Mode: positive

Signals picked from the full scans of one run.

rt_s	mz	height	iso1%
87	403.3	4.2e5	-
93	409.3	3.7e5	-
93	641.9	3.6e5	-
114	642.4	2.3e5	-
114	354.3	2.3e5	-
117	557.3	1.9e5	-
123	484.0	2.5e5	-
123	374.1	2.4e5	-
123	377.3	2.4e5	-
123	414.3	1.9e5	-
126	362.3	2.1e5	-
126	576.0	2.0e5	-
126	502.4	2.0e5	-
126	350.4	1.9e5	-
129	483.6	2.3e5	-
129	552.5	2.0e5	-
132	607.0	2.0e5	-
132	510.3	1.9e5	-
132	893.3	1.9e5	37
135	568.6	2.0e5	-
135	386.3	2.0e5	-
135	411.3	2.0e5	-
138	485.3	3.2e5	-
138	686.1	3.0e5	-
138	389.0	2.7e5	-
138	668.3	2.6e5	43
138	507.4	2.5e5	-
138	558.0	2.3e5	-
140	892.2	3.2e5	-
140	630.0	2.9e5	-
140	540.4	2.7e5	-
140	656.2	2.5e5	-
140	648.7	2.2e5	-
140	580.1	2.2e5	-
140	602.8	2.0e5	-
140	458.3	2.0e5	-
143	629.0	3.8e5	-
143	653.5	3.1e5	-
143	352.4	3.0e5	-
143	580.9	2.9e5	-
